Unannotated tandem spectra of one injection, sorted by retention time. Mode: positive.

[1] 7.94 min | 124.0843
78.0349   5 | 83.0598   4 | 107.0589   2 | 115.9584   4 | 116.9698   3 | 124.0869   100

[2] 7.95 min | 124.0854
123.0916   17 | 124.0531   3 | 124.0863   100 | 124.2548   3

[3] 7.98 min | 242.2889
85.1019   14 | 97.0650   6 | 99.1165   9 | 184.8895   6 | 194.8898   5 | 226.0911   6 | 242.2874   100

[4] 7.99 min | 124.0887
83.0583   2 | 116.9729   2 | 124.0874   100

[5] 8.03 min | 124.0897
123.0909   11 | 124.0385   3 | 124.0865   100

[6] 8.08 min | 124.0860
115.9444   2 | 124.0866   100

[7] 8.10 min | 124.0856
83.0564   4 | 124.0874   100

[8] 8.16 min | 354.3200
82.0741   12 | 95.0185   12 | 113.9606   10 | 117.0732   11 | 131.0873   15 | 133.9773   15 | 135.0871   11 | 142.0336   14 | 189.1305   11 | 191.0701   9 | 218.8712   10 | 235.2099   9 | 249.1398   12 | 312.3398   12 | 313.2970   21 | 331.3000   100 | 332.3052   40 | 333.3123   10 | 334.3145   9 | 349.3057   12 | 350.2998   9 | 354.3238   46

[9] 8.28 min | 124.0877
78.0345   4 | 83.0579   6 | 116.9736   4 | 124.0877   100

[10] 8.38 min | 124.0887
83.0597   4 | 84.0413   1 | 101.9461   1 | 109.0516   1 | 124.0871   100

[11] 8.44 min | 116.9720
92.9471   78 | 100.1136   22 | 116.9739   100

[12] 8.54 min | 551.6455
80.9437   88 | 120.0247   62 | 158.9620   38 | 181.1216   62 | 184.8880   71 | 190.9014   40 | 243.1400   46 | 295.2248   48 | 298.3561   71 | 299.3597   40 | 341.3079   67 | 355.9894   48 | 383.2783   44 | 384.7467   65 | 385.1607   40 | 385.1924   63 | 506.5354   50 | 508.6062   46 | 509.6909   50 | 549.2058   40 | 549.2927   52 | 549.4500   100

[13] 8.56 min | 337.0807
94.0209   100 | 165.8719   53 | 184.8985   53 | 218.9128   76 | 268.1366   92 | 278.1932   53 | 300.8094   45 | 319.1957   58 | 335.2004   47

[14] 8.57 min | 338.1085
83.0723   66 | 128.1054   55 | 142.1286   74 | 169.0351   55 | 190.9007   53 | 200.9527   100 | 223.1414   87 | 265.8623   50 | 269.9205   63 | 277.2612   63 | 290.8474   60 | 303.3049   76 | 336.1945   55 | 336.2933   60

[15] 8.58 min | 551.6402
149.0590   6 | 198.9646   6 | 208.9212   10 | 227.9652   7 | 261.9202   6 | 267.0756   6 | 296.2519   6 | 296.3253   9 | 297.0892   8 | 298.3435   15 | 313.2824   6 | 313.3216   7 | 357.1891   7 | 385.1773   7 | 441.2936   6 | 444.7290   8 | 508.1272   7 | 533.0086   6 | 535.4052   6 | 536.0000   9 | 548.3349   6 | 551.6327   100

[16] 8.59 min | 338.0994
135.0012   75 | 149.1314   62 | 185.0489   72 | 199.0627   53 | 252.8873   100 | 259.0900   62 | 268.1749   62 | 303.3118   97 | 322.3079   59 | 334.2637   78 | 335.9800   50

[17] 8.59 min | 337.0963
140.1121   84 | 161.1330   94 | 169.0359   50 | 184.8942   56 | 196.8605   62 | 200.8616   72 | 221.1915   78 | 231.9377   100 | 278.1442   81 | 295.0209   66 | 335.3072   50

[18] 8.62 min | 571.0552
87.0410   12 | 109.0973   11 | 134.9755   11 | 168.0233   11 | 175.1447   23 | 215.1544   11 | 240.1299   10 | 267.1841   11 | 284.8213   13 | 329.9666   10 | 330.3375   10 | 346.7796   23 | 366.7395   11 | 380.0358   13 | 400.9886   12 | 404.9333   14 | 448.3229   13 | 458.7080   11 | 500.1990   17 | 568.2609   13 | 569.4367   18 | 571.0527   100

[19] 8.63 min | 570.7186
80.9469   14 | 184.8856   9 | 214.1179   5 | 232.1168   7 | 267.2572   5 | 268.9479   5 | 284.8254   5 | 301.2931   4 | 336.8846   4 | 336.9282   7 | 344.7688   5 | 410.7458   4 | 415.1712   5 | 457.8822   5 | 480.7806   10 | 506.7451   4 | 517.1542   5 | 528.3686   6 | 532.3627   5 | 549.4944   5 | 568.5767   8 | 570.7205   100

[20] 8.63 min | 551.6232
158.9627   16 | 184.8916   35 | 189.1633   23 | 192.9032   17 | 197.1571   22 | 217.2009   27 | 245.0713   18 | 280.2609   17 | 282.2815   30 | 285.8189   44 | 298.3480   100 | 331.1028   16 | 340.8582   22 | 361.2325   18 | 371.9512   18 | 382.8077   21 | 430.9861   21 | 464.2657   20 | 513.4157   21 | 525.4491   22 | 547.5327   24 | 547.6570   20

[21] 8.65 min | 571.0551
90.9758   9 | 117.0890   16 | 140.0754   8 | 171.0190   7 | 184.8883   22 | 243.9091   6 | 268.9658   9 | 318.0518   9 | 362.1051   7 | 362.9659   7 | 371.1368   6 | 400.9652   7 | 403.7385   10 | 414.7838   6 | 431.2274   8 | 447.6895   7 | 531.6714   9 | 534.1066   6 | 541.6107   8 | 568.5637   15 | 569.0729   9 | 571.0539   100

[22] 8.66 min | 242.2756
105.0324   67 | 115.9630   100 | 159.0676   41 | 162.9072   50 | 184.8681   50 | 185.8811   35 | 202.9034   41 | 207.8778   33 | 214.1261   48 | 219.9534   33 | 233.8996   43

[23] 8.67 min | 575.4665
120.9625   5 | 182.8960   4 | 184.8875   8 | 201.9606   7 | 222.2041   4 | 267.1239   5 | 270.9714   7 | 284.8119   14 | 321.2329   6 | 344.7912   8 | 352.9774   5 | 387.1638   6 | 404.7249   4 | 414.9741   6 | 438.3646   7 | 505.4492   5 | 523.3844   6 | 532.9949   5 | 545.2003   6 | 572.0464   6 | 573.3965   8 | 575.4672   100

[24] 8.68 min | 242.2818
85.0999   9 | 86.0984   4 | 184.8883   4 | 192.8835   4 | 203.8744   4 | 213.1435   6 | 233.9046   4 | 242.2848   100

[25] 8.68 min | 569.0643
90.9769   48 | 138.1028   36 | 183.0614   30 | 184.8903   32 | 190.9091   52 | 204.0907   30 | 226.9516   34 | 282.2789   74 | 283.2956   100 | 285.8157   34 | 298.2642   34 | 300.2915   69 | 300.3350   42 | 310.3107   73 | 352.8029   31 | 389.2677   31 | 403.8228   35 | 424.7333   36 | 433.0321   38 | 467.3027   53 | 526.9697   58 | 565.6072   40

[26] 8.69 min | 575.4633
112.0829   6 | 153.0163   7 | 186.8866   8 | 186.9073   6 | 227.9571   6 | 236.2389   8 | 238.9527   6 | 268.9995   9 | 297.2713   7 | 321.2412   18 | 322.9497   7 | 342.7813   13 | 438.7700   7 | 446.6962   7 | 504.4526   10 | 506.0557   6 | 519.2289   6 | 572.5857   6 | 572.7468   8 | 573.3549   9 | 573.5059   10 | 575.4660   100

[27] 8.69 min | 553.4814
190.9010   9 | 225.8499   6 | 245.2314   7 | 263.2361   5 | 281.2467   9 | 282.2777   5 | 297.3287   5 | 298.3518   6 | 299.3541   4 | 342.7721   5 | 352.7968   6 | 385.0904   5 | 418.2929   4 | 550.6309   100 | 551.5183   5 | 551.5812   6 | 551.6290   48

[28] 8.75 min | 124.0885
82.0657   1 | 83.0576   1 | 84.0440   1 | 124.0871   100

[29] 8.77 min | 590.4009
121.9575   11 | 186.1265   15 | 215.1348   16 | 226.9526   19 | 236.2363   20 | 264.2700   50 | 264.9408   11 | 285.8155   9 | 293.1943   13 | 331.2107   9 | 352.7989   11 | 380.2588   11 | 390.2548   12 | 408.0788   10 | 411.2047   11 | 430.1886   9 | 483.2651   9 | 587.4689   13 | 587.5487   100 | 588.2037   11 | 588.5549   57 | 590.4082   46

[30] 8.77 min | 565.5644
90.9789   18 | 117.0870   11 | 180.9166   8 | 184.8893   21 | 206.0906   9 | 226.9569   25 | 281.3051   9 | 282.2479   10 | 282.2814   71 | 283.2413   11 | 294.9356   9 | 302.8314   11 | 309.3301   18 | 310.3116   45 | 311.3178   26 | 327.2812   9 | 352.7922   15 | 562.2871   9 | 563.3442   11 | 563.3795   38 | 563.8663   8 | 565.5728   100

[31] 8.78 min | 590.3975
80.9452   6 | 82.9441   8 | 184.8927   7 | 190.9012   8 | 254.2424   7 | 264.2711   8 | 281.1000   6 | 302.8695   6 | 305.8764   6 | 352.8887   6 | 353.0133   7 | 354.0156   6 | 408.7692   7 | 456.8542   7 | 457.8600   6 | 531.4437   7 | 569.0220   7 | 576.5665   17 | 587.5466   55 | 588.3877   11 | 588.5574   34 | 590.3989   100

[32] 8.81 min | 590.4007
82.9492   4 | 158.9647   5 | 236.2389   6 | 264.2682   19 | 281.1849   4 | 282.2838   6 | 347.0957   4 | 352.8040   5 | 576.5684   14 | 587.5527   100 | 588.1536   5 | 588.2787   5 | 588.3967   6 | 588.5516   38 | 590.3997   76

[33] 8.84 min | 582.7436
80.9467   75 | 81.0313   40 | 107.9648   48 | 117.0909   100 | 184.8932   29 | 188.9098   26 | 211.1801   27 | 227.2004   24 | 229.9392   19 | 233.1793   41 | 267.2132   18 | 273.1885   18 | 280.2696   18 | 284.8109   25 | 299.3080   17 | 302.2072   19 | 306.2078   20 | 348.8876   18 | 351.8063   21 | 395.7672   21 | 466.7326   21 | 579.6630   38

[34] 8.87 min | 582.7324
80.9512   55 | 90.9760   34 | 117.0856   37 | 184.8893   58 | 190.9000   100 | 215.1476   31 | 243.1094   30 | 253.8725   53 | 258.8866   37 | 265.2727   37 | 275.0608   33 | 281.2690   30 | 282.2945   36 | 284.8129   56 | 302.2055   42 | 343.7697   31 | 346.8779   34 | 350.2082   36 | 369.7958   61 | 370.7993   31 | 447.7232   33 | 473.0183   37

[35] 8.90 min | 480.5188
99.0297   4 | 140.0623   4 | 140.9770   3 | 142.1227   3 | 184.8873   3 | 191.9050   3 | 196.0338   3 | 203.0923   3 | 218.9252   3 | 228.2330   2 | 243.0045   2 | 256.2645   14 | 312.0194   2 | 316.9734   2 | 343.2228   3 | 345.2389   7 | 368.7873   3 | 414.7626   2 | 451.4898   3 | 477.2718   4 | 478.5052   3 | 480.5189   100

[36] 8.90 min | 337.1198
86.0602   53 | 120.0877   61 | 124.1151   100 | 184.8805   45 | 199.1137   66 | 211.0308   74 | 214.0980   58 | 308.8623   58 | 310.8976   53 | 321.3274   66

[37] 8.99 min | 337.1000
90.9755   100 | 136.0551   100 | 164.8752   60 | 168.9768   87 | 169.0379   90 | 215.1402   90 | 332.7224   67 | 335.2220   77

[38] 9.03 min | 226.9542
90.9771   100 | 116.9717   13 | 158.9668   17 | 225.2851   5

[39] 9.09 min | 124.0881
83.0583   1 | 102.9569   1 | 107.0614   1 | 124.0875   100

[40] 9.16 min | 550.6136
80.9475   19 | 84.0732   15 | 158.9693   13 | 184.8893   11 | 186.8865   16 | 210.0570   11 | 212.0044   10 | 216.9302   13 | 273.0568   15 | 296.3252   16 | 298.3466   100 | 298.9981   11 | 300.2712   11 | 340.7799   11 | 340.8185   11 | 386.9879   15 | 412.7484   11 | 477.0588   15 | 498.6864   12 | 547.5013   14 | 548.4284   19 | 548.8746   17

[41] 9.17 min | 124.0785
83.0641   100 | 84.0572   33 | 116.9636   36

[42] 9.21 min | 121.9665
107.0745   13 | 121.9659   100

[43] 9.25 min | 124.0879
83.0618   3 | 111.0033   1 | 124.0868   100

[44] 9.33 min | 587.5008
80.9455   16 | 153.0466   12 | 190.9060   15 | 216.9109   10 | 226.9495   9 | 248.9334   10 | 270.9767   9 | 276.9079   11 | 284.8121   24 | 302.8292   10 | 314.9866   12 | 341.3045   9 | 350.8169   11 | 352.8128   10 | 352.8941   10 | 353.7962   12 | 421.8779   11 | 442.9767   13 | 521.0851   11 | 573.9847   10 | 584.3412   9 | 587.4957   100

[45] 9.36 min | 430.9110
81.0666   8 | 90.9787   44 | 158.9621   22 | 159.9665   7 | 184.8902   25 | 187.1494   6 | 190.9721   12 | 205.1263   8 | 213.0191   8 | 223.1001   9 | 226.9092   10 | 226.9521   100 | 238.9107   10 | 324.1607   8 | 365.1160   6 | 366.4040   6 | 370.1023   11 | 428.2301   11 | 428.2984   7 | 428.7431   8 | 429.2961   13 | 429.3803   6

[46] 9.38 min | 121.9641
93.0518   5 | 121.9668   100

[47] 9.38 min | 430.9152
80.9459   7 | 90.9661   6 | 90.9800   22 | 91.9785   5 | 158.9669   38 | 174.9516   6 | 177.1618   6 | 198.8853   7 | 204.9866   7 | 214.0192   9 | 216.9257   7 | 224.8799   6 | 226.9265   7 | 226.9541   100 | 262.0763   9 | 280.8809   6 | 294.9569   6 | 306.0127   8 | 362.9297   9 | 385.0282   6 | 429.2804   16 | 429.3258   10

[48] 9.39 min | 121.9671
78.9287   12 | 121.9670   100

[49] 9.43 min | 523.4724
80.9317   19 | 80.9479   64 | 90.9759   62 | 146.9877   16 | 148.9331   16 | 148.9795   27 | 184.8913   44 | 190.9044   73 | 206.9212   34 | 208.9220   30 | 216.9254   100 | 218.9221   55 | 226.9462   31 | 252.9783   20 | 325.2420   27 | 331.9005   19 | 342.7881   25 | 347.1629   16 | 354.8914   19 | 483.0071   19 | 521.2786   21 | 523.4781   79

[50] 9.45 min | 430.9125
80.9475   11 | 90.9762   15 | 123.0494   6 | 158.9625   4 | 166.0976   4 | 184.8903   8 | 226.9249   4 | 226.9519   100 | 297.0663   4 | 314.9269   5 | 320.8793   6 | 323.2904   4 | 362.9265   11 | 375.3578   5 | 428.3161   10 | 429.3180   16 | 429.3838   5

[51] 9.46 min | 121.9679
109.5160   8 | 121.9665   100

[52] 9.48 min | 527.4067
90.9802   14 | 101.0688   8 | 158.9660   18 | 184.8944   16 | 185.8931   8 | 190.9051   40 | 191.9061   10 | 208.9138   12 | 216.9327   10 | 226.9504   48 | 245.1510   20 | 250.2528   17 | 252.8793   9 | 320.8769   9 | 327.2271   19 | 388.8463   10 | 463.0073   8 | 507.5061   12 | 509.4160   8 | 525.3450   17 | 525.4684   8 | 527.4064   100

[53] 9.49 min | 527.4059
101.0692   18 | 132.9778   7 | 158.9669   41 | 184.8838   12 | 190.9018   41 | 194.0688   8 | 208.9130   11 | 209.9153   8 | 210.0572   7 | 226.9535   60 | 245.1532   55 | 264.1640   9 | 298.9710   8 | 320.8632   12 | 327.2274   43 | 328.2301   21 | 524.3257   9 | 524.9703   7 | 525.3498   29 | 525.4420   10 | 525.8652   9 | 527.4072   100

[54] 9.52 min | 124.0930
115.9632   100 | 116.9742   97

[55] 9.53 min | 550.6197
80.9466   21 | 90.9748   48 | 123.0906   20 | 158.9682   27 | 190.9054   37 | 211.0455   21 | 216.9253   44 | 229.9884   27 | 243.9462   31 | 263.2338   20 | 296.3352   38 | 298.3481   100 | 299.2011   32 | 315.0026   22 | 345.8488   20 | 351.1160   21 | 352.7245   24 | 414.2792   24 | 492.8295   21 | 534.6969   26 | 534.8871   22 | 548.0026   23

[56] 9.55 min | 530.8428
90.9768   15 | 158.9646   17 | 190.9055   4 | 226.9143   5 | 226.9517   100

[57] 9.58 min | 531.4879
90.9740   13 | 97.0489   3 | 133.0975   3 | 155.0665   4 | 158.9638   22 | 184.8869   5 | 200.9498   6 | 226.9248   4 | 226.9539   71 | 228.9584   4 | 245.2166   4 | 284.8111   6 | 294.9348   6 | 315.0250   3 | 362.9264   8 | 365.8781   4 | 392.3003   4 | 396.8613   4 | 396.9529   4 | 405.3250   3 | 529.3444   4 | 531.4865   100

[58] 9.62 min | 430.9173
90.9758   48 | 158.9664   24 | 184.8952   9 | 218.9191   4 | 226.9143   5 | 226.9532   100 | 284.9086   4 | 294.9484   5 | 362.9929   4 | 365.1432   5 | 387.0176   5 | 395.1864   6 | 401.1156   4 | 428.3024   4 | 429.2952   15 | 429.3648   10

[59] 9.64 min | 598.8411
90.9755   25 | 129.9850   6 | 158.9449   6 | 170.9771   6 | 203.1105   6 | 215.1218   7 | 226.9528   100 | 256.9639   7 | 258.7595   8 | 294.9370   14 | 301.0008   7 | 340.8862   10 | 362.9239   35 | 396.9183   8 | 404.9658   7 | 430.9188   9 | 432.8952   7 | 535.4338   7 | 555.0058   9 | 578.5879   8 | 595.3763   6 | 596.6016   13

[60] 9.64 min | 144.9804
121.9659   100 | 131.9623   10 | 144.9827   28

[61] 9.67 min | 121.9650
107.0619   8 | 120.0810   7 | 121.9661   100

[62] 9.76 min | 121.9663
95.0609   11 | 121.9654   100

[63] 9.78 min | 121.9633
121.9651   100 | 122.0534   5 | 122.0705   4 | 122.0977   11

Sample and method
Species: Homo sapiens
Mass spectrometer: impact
This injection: extract: ethanol-water (9:1); time: day 12; clinical group: healthy; method: C18 reverse phase, ESI positive, Maxis Impact HD; material: feces
Data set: Malawi Legume Study
Keywords: Stool, metabolomics
